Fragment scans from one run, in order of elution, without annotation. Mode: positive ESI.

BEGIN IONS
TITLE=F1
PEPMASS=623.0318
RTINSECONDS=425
331.9523 13
393.9683 27
413.9771 16
415.9718 20
455.9857 24
475.9909 22
477.9874 46
540.0043 99
558.0157 35
623.0319 100
END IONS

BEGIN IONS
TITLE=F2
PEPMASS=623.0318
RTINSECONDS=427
331.9519 13
393.9684 23
413.9750 13
415.9726 18
455.9873 18
475.9929 21
477.9875 42
540.0050 100
558.0170 38
623.0319 99
END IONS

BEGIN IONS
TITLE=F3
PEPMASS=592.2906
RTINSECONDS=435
107.0831 9
199.1458 7
461.2311 9
473.2322 11
503.2410 8
532.2679 100
533.2737 52
534.2689 16
560.2631 8
592.2912 22
END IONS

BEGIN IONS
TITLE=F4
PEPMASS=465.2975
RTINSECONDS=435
121.0980 5
123.1135 7
135.1129 5
151.1115 5
177.1588 4
203.1030 5
205.1572 4
213.1618 6
299.0566 4
465.2963 100
END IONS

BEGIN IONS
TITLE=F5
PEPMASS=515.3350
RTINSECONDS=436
149.1307 7
177.1559 8
189.1576 8
191.1758 9
203.1747 7
367.2614 9
453.3362 9
497.3680 8
513.3525 14
515.3310 100
END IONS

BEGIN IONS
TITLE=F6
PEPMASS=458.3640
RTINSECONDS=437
135.1138 41
147.1150 38
149.1289 100
165.0883 39
177.1251 46
191.1043 53
219.2066 36
315.2298 83
421.3438 39
439.3545 39
END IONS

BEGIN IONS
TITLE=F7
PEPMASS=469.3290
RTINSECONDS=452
95.0831 85
135.1110 82
139.0740 91
149.1297 91
159.1141 78
175.1478 100
189.1607 81
191.1804 94
203.1763 96
469.3347 100
END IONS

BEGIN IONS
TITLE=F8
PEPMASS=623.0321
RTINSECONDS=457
393.9694 20
413.9741 17
415.9708 11
455.9849 20
475.9932 24
477.9892 38
540.0051 98
541.0098 11
558.0147 27
623.0323 100
END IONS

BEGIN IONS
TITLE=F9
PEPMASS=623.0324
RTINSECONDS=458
393.9700 25
413.9763 18
415.9714 18
455.9891 21
475.9930 24
477.9893 39
540.0070 100
541.0084 14
558.0168 33
623.0321 97
END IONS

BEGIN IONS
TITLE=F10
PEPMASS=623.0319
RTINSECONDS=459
393.9690 21
413.9766 13
415.9702 14
455.9862 21
475.9911 19
477.9871 34
540.0044 100
541.0092 13
558.0157 34
623.0317 97
END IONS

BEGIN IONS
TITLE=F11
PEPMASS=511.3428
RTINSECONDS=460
109.0979 12
149.0569 55
149.1305 11
189.0883 14
203.1030 13
205.1926 100
206.1952 11
229.1194 12
231.0985 11
451.3177 32
END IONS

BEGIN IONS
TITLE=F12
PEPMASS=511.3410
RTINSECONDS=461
109.0979 29
135.1143 26
149.0569 74
189.0885 32
201.1232 22
203.1041 14
205.1932 100
206.1988 23
229.1198 16
451.3210 44
END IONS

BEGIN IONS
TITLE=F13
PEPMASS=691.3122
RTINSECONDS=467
145.0977 3
459.2091 3
503.2447 3
533.2538 6
592.2604 4
593.2747 17
594.2770 6
631.2899 16
632.2951 7
691.3120 100
END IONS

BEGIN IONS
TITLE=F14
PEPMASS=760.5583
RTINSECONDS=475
138.0874 23
184.0712 100
257.2245 11
272.2550 20
273.2171 9
274.2499 15
275.2347 12
290.2442 16
308.2565 13
546.4859 10
END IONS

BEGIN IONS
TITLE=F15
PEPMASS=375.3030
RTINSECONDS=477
157.0995 37
195.1137 45
209.1291 54
223.1463 40
234.1380 27
235.1462 76
249.1605 100
250.1689 99
251.1755 55
375.3014 100
END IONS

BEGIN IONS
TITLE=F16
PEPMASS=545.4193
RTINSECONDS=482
437.3406 100
438.3439 65
439.3453 13
END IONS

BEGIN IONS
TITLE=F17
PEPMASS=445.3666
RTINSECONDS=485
135.1132 76
145.0984 83
147.1131 66
173.0938 81
185.1279 64
199.1459 64
213.1619 77
409.3481 72
425.3395 100
445.3715 66
END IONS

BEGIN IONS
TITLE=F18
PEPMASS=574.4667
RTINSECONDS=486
137.0563 32
142.0839 49
154.0840 90
155.0695 35
172.0940 100
190.1059 81
535.3383 65
538.4437 74
556.4549 69
557.4629 38
END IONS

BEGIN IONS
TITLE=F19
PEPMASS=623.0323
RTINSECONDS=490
393.9689 18
413.9749 16
415.9718 15
455.9860 20
475.9918 17
477.9870 39
540.0051 100
541.0085 12
558.0167 29
623.0321 94
END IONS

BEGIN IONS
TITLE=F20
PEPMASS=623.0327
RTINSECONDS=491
331.9531 12
393.9695 24
413.9780 14
415.9719 15
455.9875 18
475.9922 20
477.9887 37
540.0051 86
558.0154 25
623.0319 100
END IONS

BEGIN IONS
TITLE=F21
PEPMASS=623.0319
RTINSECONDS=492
331.9525 14
393.9694 23
413.9775 15
415.9687 14
455.9887 17
475.9924 20
477.9903 35
540.0060 92
558.0170 29
623.0309 100
END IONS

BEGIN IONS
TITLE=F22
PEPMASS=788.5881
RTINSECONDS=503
138.0886 15
184.0706 100
185.0739 8
257.2241 8
273.2189 7
274.2491 5
278.2456 5
290.2463 8
300.2886 13
308.2575 9
END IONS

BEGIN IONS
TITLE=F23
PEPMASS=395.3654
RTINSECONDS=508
107.0831 31
109.0986 38
131.0823 33
133.0995 49
135.1146 28
145.0982 100
147.1138 67
159.1145 89
173.1293 35
395.3667 63
END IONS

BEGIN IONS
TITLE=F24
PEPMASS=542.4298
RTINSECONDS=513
97.0643 13
135.1155 13
140.0672 89
141.0525 25
141.0715 15
158.0781 100
176.0902 36
217.1571 22
506.4181 20
524.4317 44
END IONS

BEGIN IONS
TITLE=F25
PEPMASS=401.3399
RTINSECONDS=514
107.0826 20
109.0988 13
121.0976 28
135.1142 100
149.1302 27
163.1461 28
177.1630 20
191.1745 21
275.2704 56
401.3362 30
END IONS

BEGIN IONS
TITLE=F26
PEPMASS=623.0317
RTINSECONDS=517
331.9536 10
393.9700 19
413.9748 14
415.9718 12
455.9861 19
475.9921 20
477.9884 37
540.0051 100
558.0170 29
623.0317 88
END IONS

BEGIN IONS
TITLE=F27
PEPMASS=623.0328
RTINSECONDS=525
393.9692 24
413.9753 14
415.9713 14
455.9875 22
475.9913 17
477.9888 42
540.0063 100
541.0099 14
558.0150 31
623.0315 94
END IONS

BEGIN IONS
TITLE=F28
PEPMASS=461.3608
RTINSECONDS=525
123.0776 16
149.0578 100
150.0616 21
151.0729 14
155.0654 20
165.0895 14
173.1306 14
177.0490 34
179.0675 85
195.0623 72
END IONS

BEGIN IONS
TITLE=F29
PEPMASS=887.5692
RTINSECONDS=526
531.2380 12
549.2480 8
559.2309 9
591.2587 100
592.2625 36
593.2689 8
608.2634 16
609.2696 46
610.2736 17
887.5692 14
END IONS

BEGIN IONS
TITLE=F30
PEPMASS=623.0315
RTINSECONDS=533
393.9697 21
413.9769 11
415.9714 13
455.9851 21
475.9915 20
477.9883 32
540.0046 89
541.0075 13
558.0162 29
623.0323 100
END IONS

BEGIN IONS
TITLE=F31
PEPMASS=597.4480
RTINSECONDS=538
203.0675 2
270.1199 2
411.3601 22
412.3629 7
443.3481 4
444.3599 2
469.3635 3
487.3750 6
554.4312 2
597.4474 100
END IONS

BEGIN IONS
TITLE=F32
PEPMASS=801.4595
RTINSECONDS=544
459.2145 2
472.1470 2
533.2524 45
534.2563 17
535.2618 3
592.2676 40
593.2740 100
594.2804 31
595.2884 5
801.4585 43
END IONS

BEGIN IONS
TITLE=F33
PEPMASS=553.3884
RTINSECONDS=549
135.1133 6
199.0565 7
216.0720 5
244.0696 5
287.0900 100
288.0926 11
536.3725 6
550.6307 55
551.6370 22
553.3891 41
END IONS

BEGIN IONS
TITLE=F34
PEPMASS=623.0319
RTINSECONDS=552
181.1188 15
393.9700 15
415.9711 14
455.9877 21
475.9937 24
477.9873 34
540.0068 97
541.0123 14
558.0174 26
623.0344 100
END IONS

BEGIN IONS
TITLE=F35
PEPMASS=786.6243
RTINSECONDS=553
137.0557 9
165.0881 100
166.0893 7
184.0723 56
277.1786 27
295.1909 8
481.2939 9
687.5288 8
705.5410 17
706.5546 8
END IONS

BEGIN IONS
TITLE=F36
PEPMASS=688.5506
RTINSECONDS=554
111.0411 9
163.1088 10
181.1195 100
182.1226 12
183.1347 8
273.1838 5
301.1780 30
302.1810 7
319.1884 10
347.1841 5
END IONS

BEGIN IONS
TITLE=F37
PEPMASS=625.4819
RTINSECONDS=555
111.0413 4
181.1201 30
301.1781 7
393.9678 5
475.9954 5
477.9901 7
540.0057 16
541.0104 4
622.0294 100
623.0322 32
END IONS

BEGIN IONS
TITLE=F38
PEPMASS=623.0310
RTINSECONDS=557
301.1778 12
393.9698 25
413.9771 13
455.9866 19
475.9940 27
477.9861 35
540.0068 97
541.0051 14
558.0165 35
623.0317 100
END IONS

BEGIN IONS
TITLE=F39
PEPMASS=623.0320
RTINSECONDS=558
393.9683 27
413.9764 16
415.9723 16
437.3405 18
455.9852 22
475.9954 17
477.9870 37
540.0045 100
558.0165 31
623.0311 94
END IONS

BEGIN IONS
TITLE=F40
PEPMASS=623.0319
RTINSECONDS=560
331.9510 13
393.9720 24
413.9750 20
455.9826 23
475.9917 20
477.9855 46
540.0027 100
541.0045 12
558.0143 30
623.0273 80
END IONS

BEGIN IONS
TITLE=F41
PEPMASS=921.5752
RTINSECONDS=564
593.2663 15
625.2654 100
626.2714 30
642.2709 17
643.2767 46
644.2814 21
901.5490 18
902.5463 15
919.5581 29
921.5708 20
END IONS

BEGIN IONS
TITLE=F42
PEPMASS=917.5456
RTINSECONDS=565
591.2600 32
592.2690 28
593.2784 100
594.2771 45
605.2421 53
606.2456 25
609.2623 26
623.2438 38
625.2630 47
901.5538 26
END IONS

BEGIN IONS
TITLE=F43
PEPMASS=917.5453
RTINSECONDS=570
520.2441 59
533.2508 52
534.2572 30
548.2759 34
551.2603 62
592.2677 45
593.2775 100
594.2805 47
623.2412 28
917.5367 42
END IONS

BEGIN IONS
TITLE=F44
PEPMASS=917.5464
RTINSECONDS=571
520.2449 33
533.2571 35
548.2744 29
551.2652 60
552.2731 27
592.2659 44
593.2764 100
594.2689 36
623.2435 34
917.5568 35
END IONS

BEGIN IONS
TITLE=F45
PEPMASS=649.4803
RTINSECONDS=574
204.1076 10
222.1182 2
271.1317 2
381.2065 2
397.2635 2
468.3555 33
469.3634 8
646.5041 6
647.4720 5
649.4803 100
END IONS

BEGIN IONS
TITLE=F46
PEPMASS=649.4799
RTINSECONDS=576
107.0874 4
141.0521 3
204.1095 17
217.1920 3
397.2667 3
468.3543 21
469.3593 14
646.5033 5
647.3596 3
649.4792 100
END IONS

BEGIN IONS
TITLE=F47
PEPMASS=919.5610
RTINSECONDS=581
520.2465 16
551.2653 100
552.2748 56
592.2611 19
593.2774 17
607.2500 37
639.2806 33
747.3809 28
917.5469 32
919.5640 65
END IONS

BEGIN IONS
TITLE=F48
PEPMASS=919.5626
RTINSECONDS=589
551.2661 52
552.2711 34
591.2577 98
592.2612 45
593.2723 32
609.2704 63
639.2684 30
691.3129 64
917.5380 40
919.5630 100
END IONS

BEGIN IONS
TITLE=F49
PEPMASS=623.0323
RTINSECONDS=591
393.9692 21
405.3726 26
413.9742 18
433.3641 16
455.9880 31
475.9941 36
477.9834 46
540.0057 100
558.0178 32
623.0314 83
END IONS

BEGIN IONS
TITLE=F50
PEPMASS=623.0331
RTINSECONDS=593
331.9473 18
393.9705 18
405.3739 31
415.9722 22
455.9872 24
475.9919 29
477.9847 27
540.0068 100
558.0139 32
623.0321 84
END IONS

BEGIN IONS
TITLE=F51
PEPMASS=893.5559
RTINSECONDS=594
538.2296 2
539.2404 100
540.2431 37
541.2433 4
614.2512 4
615.2532 18
616.2607 6
893.5511 11
END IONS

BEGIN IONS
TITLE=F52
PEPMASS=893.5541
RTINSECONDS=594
539.2402 100
540.2438 33
541.2433 9
542.2210 2
583.2281 4
614.2477 2
615.2582 19
616.2590 9
893.5532 11
END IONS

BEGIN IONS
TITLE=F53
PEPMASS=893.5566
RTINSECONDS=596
538.2324 3
539.2400 100
540.2419 35
541.2448 8
583.2311 4
614.2476 3
615.2555 15
616.2616 6
617.2716 2
893.5557 16
END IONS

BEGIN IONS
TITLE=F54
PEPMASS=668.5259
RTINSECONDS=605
163.1078 24
179.0695 8
313.1778 16
339.1565 12
539.3708 18
579.4757 16
605.4554 100
606.4592 37
623.4653 50
624.4703 22
END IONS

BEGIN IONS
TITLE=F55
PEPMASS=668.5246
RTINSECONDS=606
163.1091 74
313.1752 31
339.1561 22
539.3704 15
577.4571 11
579.4797 11
605.4522 100
606.4619 42
623.4647 31
624.4691 25
END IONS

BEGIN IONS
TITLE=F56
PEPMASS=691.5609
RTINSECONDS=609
201.0564 5
203.1768 7
235.1029 7
255.2059 6
273.2205 7
673.5551 100
674.5571 41
675.5546 12
689.5383 6
691.5625 41
END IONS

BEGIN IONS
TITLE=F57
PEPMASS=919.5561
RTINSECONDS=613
591.2629 19
593.2750 44
621.2312 24
625.2206 16
673.3021 37
691.3129 100
692.3145 28
901.5497 17
903.5740 14
919.5593 48
END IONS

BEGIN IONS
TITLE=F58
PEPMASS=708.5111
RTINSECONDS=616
423.3600 22
439.2003 20
495.2663 100
496.2670 32
551.3273 94
552.3354 35
607.3932 70
608.3962 35
663.4546 55
664.4595 18
END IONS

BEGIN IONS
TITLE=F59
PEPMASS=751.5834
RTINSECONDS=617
165.0574 6
173.1265 5
243.1397 5
258.1598 5
259.1651 35
260.1689 22
261.1823 100
262.1859 14
293.2057 6
751.5811 43
END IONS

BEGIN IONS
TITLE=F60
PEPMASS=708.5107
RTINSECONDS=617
439.2031 18
495.2646 99
496.2684 30
551.3273 100
552.3307 34
607.3898 77
608.3933 28
609.3961 7
663.4528 43
664.4564 19
END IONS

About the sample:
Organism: Atta texana
Instrument: maXis
Run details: setting: fungus garden layer D; extract: dichloromethane-methanol (2:1); method: C18 reversed phase LC, maXis Q-TOF, ESI positive; material: fungus garden
Dataset: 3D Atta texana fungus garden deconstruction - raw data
